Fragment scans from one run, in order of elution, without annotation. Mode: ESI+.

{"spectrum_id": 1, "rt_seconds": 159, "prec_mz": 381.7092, "mass_to_charge": [136.075,110.071,129.100,240.129,84.082,116.073,126.059,187.106,350.180,156.074,226.152,198.163,331.195,374.861,257.162,83.066,214.120,119.046,205.095,211.120,244.157,223.153,320.100,120.082,183.146,222.123,234.113,239.142,219.119,238.073,209.125,221.097,157.131,152.983,196.068,300.114], "h": [100,38,27,20,17,17,12,11,11,10,10,10,9,9,8,8,8,8,8,8,8,8,8,7,7,7,7,7,7,7,7,7,7,7,7,7]}

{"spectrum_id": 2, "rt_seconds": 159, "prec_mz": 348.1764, "mass_to_charge": [110.070,252.108,207.086,227.102,244.123,147.075,129.102,291.121,235.078,136.078,303.121,339.134,155.115,322.111,304.121,141.101,202.080,154.052,171.078,321.136,254.082,181.106,224.111,173.090,219.072,165.076,340.122,203.078,157.092,255.137,155.075,212.096,266.130,146.059,177.060,156.070], "h": [100,26,22,22,19,19,18,15,15,14,14,13,13,13,12,11,11,11,10,10,10,10,10,10,10,9,9,9,9,9,8,8,8,8,8,8]}

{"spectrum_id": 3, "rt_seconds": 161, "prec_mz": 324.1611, "mass_to_charge": [272.132,120.080,200.148,213.120,273.137,212.099,213.086,84.077,112.087,183.124,183.143,141.096,129.099,255.107,155.087,174.133,86.093,98.056,110.066,245.143,229.155,230.112,277.140,227.111,130.092,226.116,165.142,244.167,289.154,112.009,189.088,175.112,85.085,235.155,274.139,113.070], "h": [100,20,18,14,12,10,9,9,9,9,8,7,7,6,6,6,5,5,5,4,4,4,4,4,4,4,4,4,3,3,3,3,3,3,3,3]}

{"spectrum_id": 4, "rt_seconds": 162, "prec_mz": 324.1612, "mass_to_charge": [272.134,200.150,112.084,213.084,273.137,195.075,255.110,229.152,120.078,271.151,244.142,227.113,245.149,183.124,183.148,212.100,201.157,213.121], "h": [100,18,13,11,11,8,8,7,6,6,5,5,5,5,5,3,3,3]}

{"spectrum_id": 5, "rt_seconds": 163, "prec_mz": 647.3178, "mass_to_charge": [583.318,647.315,584.317,244.137,566.297,229.155,272.134,585.333,129.102,567.299,112.090,219.078,251.153,245.114,309.148,322.092,240.137,556.295,175.115,310.148,511.294,155.073,388.982,329.178,140.082,143.080,289.086,187.068,210.126,110.075,189.111,216.028,471.229,554.169,86.094,266.123], "h": [100,99,34,22,21,18,13,11,8,8,7,7,7,7,7,7,7,7,6,6,6,6,6,6,5,5,5,5,5,5,5,5,5,5,5,5]}

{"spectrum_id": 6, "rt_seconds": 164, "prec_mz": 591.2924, "mass_to_charge": [332.142,591.290,251.149,223.153,235.091,185.088,333.146,148.056,314.132,110.072,157.094,361.197,582.287,334.147,572.301,379.206,589.293,199.101,257.160], "h": [100,29,27,21,16,16,15,6,6,5,5,5,4,4,4,3,3,3,3]}

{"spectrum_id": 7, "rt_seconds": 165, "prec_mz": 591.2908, "mass_to_charge": [332.142,591.289,223.153,333.147,251.148,235.089,185.090,110.070,379.206,424.711,252.150,361.196,157.095,425.718,431.210,148.060,507.294,224.157,236.095], "h": [100,34,25,19,18,15,12,10,5,5,4,4,4,4,4,4,3,3,3]}

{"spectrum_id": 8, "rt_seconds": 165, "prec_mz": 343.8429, "mass_to_charge": [110.070,244.162,147.112,129.101,217.132,130.087,120.077,111.071,231.122,226.150,266.157,84.078,155.093,181.094,156.074,201.117,341.174,245.118,213.085,249.127,297.160,323.174,195.111,196.058,248.151,218.135,195.072,245.170,328.165,153.100,167.117,240.120,101.105,138.088,166.066,86.094], "h": [100,35,28,22,16,13,13,13,11,10,9,9,8,7,6,6,6,6,6,5,5,5,5,5,5,5,5,4,4,4,4,4,4,4,4,4]}

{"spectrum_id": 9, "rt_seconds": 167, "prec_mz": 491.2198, "mass_to_charge": [229.151,127.084,175.088,422.203,318.126,203.084,129.101,277.085,294.108,245.072,182.042,276.099,263.062,230.156,412.216,166.052,128.088,319.137,104.051,213.082,242.183,244.127,376.111,221.058,332.132,278.094,183.145,486.254,132.097,86.094,204.087,246.048,201.118,246.076,177.092,167.116], "h": [100,94,91,40,38,37,28,28,27,24,22,18,15,15,14,14,13,12,12,12,12,12,12,11,11,11,11,11,10,10,10,9,9,9,8,8]}

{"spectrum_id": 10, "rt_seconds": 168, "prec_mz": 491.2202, "mass_to_charge": [229.153,175.089,127.085,129.101,203.083,182.043,422.207,294.110,245.081,277.085,171.075,246.040,261.090,263.070,104.053,155.079,128.088,276.096,213.086,376.114,176.092,358.207,199.073,233.094,318.129,183.145,405.172,427.216,230.158,84.082,340.152,102.053,242.183,136.072,240.138,235.095], "h": [100,73,48,39,31,24,22,16,16,12,12,11,11,11,10,10,10,9,9,9,9,8,8,7,7,7,7,6,6,6,6,5,5,5,5,5]}

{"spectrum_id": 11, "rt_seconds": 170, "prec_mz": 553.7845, "mass_to_charge": [129.100,157.095,127.086,382.708,244.125,343.158,497.282,383.214,268.121,337.180,101.069,285.156,102.051,155.080,475.753,244.095,238.114,329.197,258.139,313.141,175.111,342.180,213.121,231.085,307.158,314.169,379.164,187.072,215.139,245.121,436.214,247.123,276.113,230.156,211.143,341.144], "h": [100,74,35,26,25,21,20,20,18,15,14,14,14,14,13,12,12,12,12,11,10,10,10,10,10,10,9,9,9,9,9,9,9,8,8,8]}

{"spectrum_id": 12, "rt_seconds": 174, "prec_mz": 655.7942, "mass_to_charge": [229.152,203.083,230.154,175.088,148.060,256.093,332.124,219.093,655.794,333.131,447.145,582.258,376.192,176.085,189.090,240.134,244.132,471.220,414.204,153.067,495.181], "h": [100,24,22,15,12,7,6,6,5,5,4,4,4,4,4,4,3,3,3,3,3]}

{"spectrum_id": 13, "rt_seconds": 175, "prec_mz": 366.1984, "mass_to_charge": [129.100,240.131,321.188,86.094,339.199,84.041,132.100,102.054,195.110,197.123,226.079,309.153,222.123,214.117,309.175,216.096,130.047,241.136,256.160,311.202,278.148,243.132,155.084,169.094,197.088,325.146,292.124,244.168,238.151,323.170,357.208,209.054,110.068,337.148,223.107,351.160], "h": [100,60,42,37,34,24,23,22,21,21,21,20,19,17,16,15,14,13,13,13,11,11,10,10,10,9,9,9,9,9,9,9,9,8,8,8]}

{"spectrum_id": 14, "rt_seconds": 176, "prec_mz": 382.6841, "mass_to_charge": [244.164,196.059,167.081,217.131,147.113,195.077,129.101,226.157,213.088,259.071,185.097,245.126,245.170,136.076,227.134,178.048,147.079,264.130,130.088,120.080,173.121,148.042,189.080,168.079,199.072,214.093,110.069,99.088,218.123,195.119,182.131,281.134,277.084,138.058,137.073,159.091], "h": [100,52,50,40,30,25,22,19,16,14,12,12,11,11,9,9,9,9,9,8,8,7,7,7,7,6,6,6,6,5,5,5,5,5,5,5]}

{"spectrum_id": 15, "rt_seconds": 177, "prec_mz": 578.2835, "mass_to_charge": [229.154,185.091,376.184,514.288,312.190,332.120,230.154,259.074,136.076,181.097,167.080,189.085,267.132,268.127,143.081,358.164,203.099,284.122,120.050,245.091,159.076,240.130,350.144,183.082,258.144,217.120,244.126,231.074,138.051,286.116,242.110,338.160,157.095,110.074,215.137,286.177], "h": [100,29,20,20,14,14,13,13,12,11,11,11,11,10,10,10,10,9,9,9,9,9,9,8,8,8,8,8,8,7,7,7,7,7,7,7]}

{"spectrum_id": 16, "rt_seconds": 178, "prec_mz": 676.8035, "mass_to_charge": [244.128,504.247,182.080,293.108,431.218,229.121,674.355,530.285,505.242,245.130,261.116,147.079,463.209,247.135,215.139,316.191,187.149,316.142,311.119,201.119,148.059,102.052,136.076,343.170,376.136,259.087,484.283,531.290,213.159,358.175,506.251,495.731,466.258,513.283,233.139,619.609], "h": [100,42,37,24,20,19,17,17,16,16,14,13,12,12,12,11,11,10,10,10,10,8,8,8,8,8,8,7,7,7,6,6,6,6,6,6]}

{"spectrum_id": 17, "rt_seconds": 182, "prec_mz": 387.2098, "mass_to_charge": [215.138,272.160,127.086,216.138,129.099,226.115,155.075,255.108,240.129,235.121,147.071,273.165,244.164,272.133,183.127,110.070,243.133,253.130,112.090,229.153,279.140,383.209,86.095,101.061,133.060,259.052,156.083,217.125,238.139,206.101,254.150,143.118,169.130,170.089,102.060,191.109], "h": [100,21,19,15,14,14,12,12,11,11,10,10,10,9,9,9,9,9,8,8,8,8,8,8,8,8,8,7,7,7,7,7,7,7,7,7]}

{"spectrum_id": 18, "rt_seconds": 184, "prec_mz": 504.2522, "mass_to_charge": [244.126,187.107,201.121,147.072,171.073,110.068,188.109,279.091,197.092,233.129,502.276,215.137,245.130,229.115,261.121,143.078,120.079,217.130,504.251,235.097,286.183,438.209,227.098,259.103,410.229,325.148,283.172,341.178,203.100,480.211,343.190,263.136,326.222,428.780,260.194,347.171], "h": [100,54,32,21,21,20,17,16,13,13,12,12,12,11,11,10,10,9,9,9,9,9,9,9,9,9,8,8,8,8,8,8,8,7,7,7]}

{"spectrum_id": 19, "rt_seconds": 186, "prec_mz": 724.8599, "mass_to_charge": [437.201,724.859,240.130,262.099,438.200,147.075,357.209,619.273,258.144,508.245,620.276,472.236,601.268,231.109,591.279,129.098,235.091,472.199,312.112,419.190,456.228,183.117,217.119,246.107,229.115,328.154,454.224,473.253,509.245,582.263,554.351,518.212,512.210,288.121,373.163,325.177], "h": [100,40,25,23,23,21,19,18,18,16,15,15,15,13,12,11,10,10,10,10,10,9,9,8,8,8,8,8,8,8,7,7,7,7,7,7]}

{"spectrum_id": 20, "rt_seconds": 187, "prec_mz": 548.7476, "mass_to_charge": [229.152,230.156,369.139,229.118,241.078,261.125,213.091,258.105,373.139,243.104,376.186,483.194,217.083,483.172,183.148,233.126,173.126,171.076,195.082,438.158,300.172,372.145,226.081,244.091,339.194,101.070,132.100,259.107,245.073,84.043,422.205,244.166,230.115,244.121,500.207,186.121], "h": [100,26,13,12,11,11,10,10,9,9,9,8,8,8,8,8,7,7,7,7,7,7,7,6,6,6,6,6,6,6,6,6,5,5,5,5]}

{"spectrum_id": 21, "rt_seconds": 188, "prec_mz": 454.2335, "mass_to_charge": [436.231,229.114,226.117,408.230,323.145,183.112,201.121,266.127,110.069,118.087,155.092,184.118,437.231,338.132,310.143,120.078,129.102,355.161,187.105,267.127,230.122,223.101,198.122,245.119,136.075,409.236,299.172,305.128,244.159,249.104,244.131,173.122,438.224,311.145,227.132,167.157], "h": [100,34,32,31,29,28,27,27,26,21,20,18,15,14,13,13,13,13,11,11,10,10,9,9,9,9,8,8,8,8,8,8,8,7,7,7]}

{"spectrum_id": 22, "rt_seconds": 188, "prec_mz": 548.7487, "mass_to_charge": [229.152,261.120,228.134,241.079,233.123,230.158,483.186,263.138,129.100,246.141,484.170,170.059,229.106,244.130,376.181,129.064,413.146,116.068,369.137,242.108,377.191,147.073,244.159,213.085,235.038,361.169,186.120,175.088,362.166,84.049,262.119,181.050,414.145,159.092,462.224,507.230], "h": [100,32,27,24,23,22,20,19,17,15,15,13,13,13,13,12,11,11,11,11,11,10,10,10,9,9,9,9,9,8,8,8,8,8,8,7]}

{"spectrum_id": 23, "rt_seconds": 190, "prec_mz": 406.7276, "mass_to_charge": [217.116,183.148,158.093,312.189,186.087,203.117,211.143,294.180,155.118,268.159,285.152,199.105,226.115,159.073,306.143,155.081,286.156,173.123,223.104,129.100,120.080,218.123,269.117,169.130,257.158,218.056,313.199,184.158,215.148,225.137,175.106,187.073,133.062,382.201,136.073,212.142], "h": [100,57,45,35,34,34,32,27,21,20,18,12,12,12,11,11,10,10,10,9,9,9,8,8,7,7,7,7,6,6,6,6,6,6,6,6]}

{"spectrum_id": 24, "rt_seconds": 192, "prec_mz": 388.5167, "mass_to_charge": [159.090,110.070,156.076,244.126,253.130,266.124,269.097,129.101,155.089,187.083,166.060,130.047,147.072,84.042,364.164,131.114,381.187,235.118,251.092,129.063,171.074,132.079,197.125,102.053,247.125,183.148,227.099,274.113,120.078,246.125,363.177,188.105,275.125,187.104,115.051,198.085], "h": [100,93,76,59,50,34,29,26,24,23,18,18,18,18,17,17,17,16,16,15,15,14,14,14,14,13,13,13,13,13,12,12,12,11,11,11]}

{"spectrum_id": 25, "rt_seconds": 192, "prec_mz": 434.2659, "mass_to_charge": [244.127,147.075,219.145,201.120,187.104,116.069,120.080,216.136,263.140,189.083,129.098,412.253,245.133,217.116,320.167,229.153,110.073,413.197,315.208,248.153,172.105,247.147,143.113,244.162,211.147,167.116,272.130,416.210,136.071,130.050,102.052,194.093,86.093,359.679,415.249,199.183], "h": [100,51,28,22,21,20,20,19,16,16,16,15,14,13,12,12,12,12,11,11,10,8,8,8,8,8,8,8,8,8,7,7,7,7,7,7]}

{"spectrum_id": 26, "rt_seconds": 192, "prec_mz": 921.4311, "mass_to_charge": [331.160,591.277,494.227,332.165,592.269,340.145,357.167,428.209,478.181,292.133,429.219,229.146,185.092,476.207,217.118,574.244,412.176,411.186,564.276,575.250,235.101,242.144,563.283,818.395,245.134,234.107,904.415,401.225,754.274,229.120,333.169,903.394,279.087,243.150,645.214,495.229], "h": [100,37,18,18,16,14,13,13,9,9,9,8,8,7,7,7,7,6,6,6,6,5,5,5,5,5,5,5,5,5,5,4,4,4,4,4]}

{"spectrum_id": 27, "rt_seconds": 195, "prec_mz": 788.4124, "mass_to_charge": [788.413,339.163,675.336,771.393,326.166,530.252,260.121,268.122,155.114,428.218,116.071,242.145,355.164,417.210,177.077,185.095,266.086,150.055,330.130,295.172,316.149,251.151,274.144,302.090,132.095,241.169,354.126,127.117,466.149,503.248,143.117,168.029,421.135,528.216,648.839,120.076], "h": [100,7,7,7,5,4,4,4,4,4,4,4,4,4,3,3,3,3,3,3,3,3,3,3,3,3,3,3,3,3,3,3,3,3,3,3]}

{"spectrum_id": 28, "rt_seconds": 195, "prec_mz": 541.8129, "mass_to_charge": [244.126,147.073,245.127,314.128,189.083,84.079,173.093,130.046,215.132,148.076,227.097,216.137,233.080,343.191,427.258,442.255,261.126,250.119,136.064,431.221,224.112,86.094,183.141,187.106,211.143,308.185,284.168,308.052,428.249,155.088,512.275,531.294], "h": [100,21,18,9,8,8,7,6,6,5,5,5,4,4,4,4,4,4,4,4,4,3,3,3,3,3,3,3,3,3,3,3]}

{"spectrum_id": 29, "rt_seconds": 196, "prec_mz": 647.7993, "mass_to_charge": [229.151,244.127,230.157,440.249,360.190], "h": [100,14,12,5,3]}

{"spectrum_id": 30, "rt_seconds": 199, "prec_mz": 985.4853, "mass_to_charge": [985.484,770.408,769.415,653.305,437.235,244.127,967.487,522.211,540.227,768.352,440.246,752.375,981.445,324.147,393.170,771.400,710.369,850.391,868.396,773.385,982.398,154.102,455.260,501.219,755.298,869.389,341.186,553.278,355.172,446.259,596.243,524.226,652.334,652.401,500.890,672.362], "h": [100,49,42,14,13,12,10,9,8,8,7,7,7,7,6,6,6,6,6,5,5,5,5,5,5,5,5,5,5,5,5,5,5,5,5,5]}

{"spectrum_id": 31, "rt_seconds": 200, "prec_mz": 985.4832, "mass_to_charge": [985.482,769.409,770.405,653.312,324.149,551.280,522.212,540.236,437.236,654.320,552.280,628.287,767.360,752.383,446.258,635.289,968.483,625.348,636.291,771.423,851.369,833.359,501.223,850.405,243.130,672.351,189.089,329.199,963.190,967.485,673.370,981.515,652.402,186.073,869.407,409.231], "h": [100,56,27,23,13,10,10,10,10,6,5,5,5,5,5,4,4,4,4,4,4,4,4,4,4,4,4,4,4,4,3,3,3,3,3,3]}

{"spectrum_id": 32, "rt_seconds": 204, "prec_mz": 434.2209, "mass_to_charge": [263.137,129.101,110.070,264.140,337.150,434.216,207.149,120.079,400.196,181.064,351.242,226.115,166.053,235.120,223.154,355.162,138.066,251.152,244.128,279.134,217.133,340.151,261.158,252.159,227.076,234.120,224.168,244.158,176.120,317.820,341.215,365.180,86.096,219.129,253.124,382.170], "h": [100,43,33,16,13,11,10,8,8,8,7,7,7,7,5,5,5,5,5,5,5,5,5,4,4,4,4,4,4,4,4,4,4,4,4,4]}

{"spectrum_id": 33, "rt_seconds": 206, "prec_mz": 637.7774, "mass_to_charge": [244.129,120.080,267.129,147.073,173.126,201.126,243.129,263.133,215.135,223.106,240.133,227.099,217.113,635.313,249.128,452.236,140.069,229.151,315.095,272.166,328.213,298.154,373.165,440.256,410.167,180.108,129.099,242.170,595.203,219.162,132.076,157.060,159.075,185.119,226.158,408.092], "h": [100,31,24,17,16,15,13,13,11,11,11,9,9,9,8,8,8,7,7,7,7,7,7,7,7,6,6,6,6,6,6,6,6,6,6,6]}

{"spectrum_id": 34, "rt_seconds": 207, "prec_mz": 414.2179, "mass_to_charge": [120.080,129.100,244.129,267.145,331.159,263.140,121.083,226.116,198.125,281.094,295.141,313.151,217.084,242.183,116.069,197.126,130.104,331.228,86.097,235.108,208.108,245.077,166.090], "h": [100,40,21,19,17,12,11,9,7,6,6,5,5,5,4,4,4,4,4,3,3,3,3]}

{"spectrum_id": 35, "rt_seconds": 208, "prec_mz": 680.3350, "mass_to_charge": [230.112,455.282,243.132,356.214,244.126,217.121,189.123,678.333,261.146,86.094,427.279,629.365,329.184,462.229,189.083,439.155,677.372,205.096,429.198,215.140,345.145,463.233,630.346,242.148,514.300,245.085,263.103,201.087,133.059,312.187,131.117,102.056,187.103,213.160,317.144,258.142], "h": [100,28,23,23,22,16,15,13,11,10,9,9,7,7,7,7,7,7,6,6,6,6,6,6,6,5,5,5,5,5,5,5,5,5,5,5]}

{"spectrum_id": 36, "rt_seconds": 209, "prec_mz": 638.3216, "mass_to_charge": [244.128,413.237,296.165,395.225,243.135,316.188,215.133,242.152,173.126,173.092,231.091,258.133,298.172,414.237,245.125,363.175,216.099,118.086,572.774,299.173,201.122,440.240,329.184,632.291,314.174,129.102,241.124,195.113,266.124,120.079,240.139,400.252,632.004,179.038,278.156,356.231], "h": [100,54,25,19,18,16,15,14,14,14,13,12,12,12,12,11,11,10,10,10,10,9,9,9,9,9,8,8,8,8,8,8,8,7,7,7]}

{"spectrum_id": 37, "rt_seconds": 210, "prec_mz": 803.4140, "mass_to_charge": [330.164,803.412,558.273,375.185,401.236,187.106,244.092,673.302,527.282,215.137,312.156,344.144,459.176,246.148,429.228,331.168,672.316,340.144,445.189,655.289,402.242,357.169,197.125,86.097,572.255,288.152,559.272,187.146,244.126,540.266,317.158,132.102,376.182,199.111,229.157,787.391], "h": [100,81,46,39,39,36,35,34,31,30,27,26,24,24,24,23,22,21,19,19,17,17,16,16,15,15,14,14,14,13,13,13,13,12,12,12]}

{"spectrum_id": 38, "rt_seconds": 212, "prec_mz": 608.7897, "mass_to_charge": [189.084,203.139,460.254,541.226,177.111,488.246,86.098,372.150,542.234,171.070,215.137,341.178,205.090,132.077,217.115,101.072,244.127,243.129,300.112,318.125,188.095,129.101,469.201,187.110,209.096,513.257,258.108,102.055,285.154,375.142,136.081,500.217,601.275,171.110,263.149,179.070], "h": [100,35,32,20,17,16,15,15,14,14,13,13,13,12,12,11,10,10,10,10,10,10,10,10,9,9,9,9,9,9,8,8,8,8,8,8]}

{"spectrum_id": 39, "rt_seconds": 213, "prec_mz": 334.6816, "mass_to_charge": [201.122,229.153,212.100,156.101,167.081,184.103,141.100,309.146,195.077,202.125,125.070,239.136,183.110,155.116,185.116,213.102,86.094,183.147,267.125,139.085,204.129,230.155,149.063,87.054,115.087,327.120,166.081,326.170,185.089,96.081,98.025,142.097,154.119,110.094,132.104,166.120], "h": [100,55,53,45,21,20,19,18,15,15,11,8,8,8,7,7,7,6,6,6,6,6,6,5,5,5,4,4,4,4,4,4,4,4,4,3]}

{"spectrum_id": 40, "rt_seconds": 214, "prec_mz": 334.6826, "mass_to_charge": [201.122,212.102,156.100,229.152,167.080,184.104,195.075,141.100,86.095,309.142,239.136,125.070,202.125,230.154,183.112,139.083,168.083,183.148,155.116,263.134,213.101,196.074,267.131,292.133,264.135,88.039,310.146,96.080,142.084,308.161,166.084,213.085,142.103,193.132,157.107,115.083], "h": [100,46,37,37,37,31,23,17,16,16,13,13,10,8,8,6,5,5,5,5,5,4,4,4,4,4,4,4,3,3,3,3,3,3,3,3]}

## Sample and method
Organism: Mus musculus
Instrument: maXis
Preparation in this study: Fecal cultures exposed to bile acid conjugates, extracted, and analysed by LC-MS/MS on a Bruker maXis qTOF.
Method: LC-MS maXis
Material: fecal culture
Treatment: Tyr-conjugated bile acid
Dose: 25 uM
Title: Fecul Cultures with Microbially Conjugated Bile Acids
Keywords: Bile acid
Accession: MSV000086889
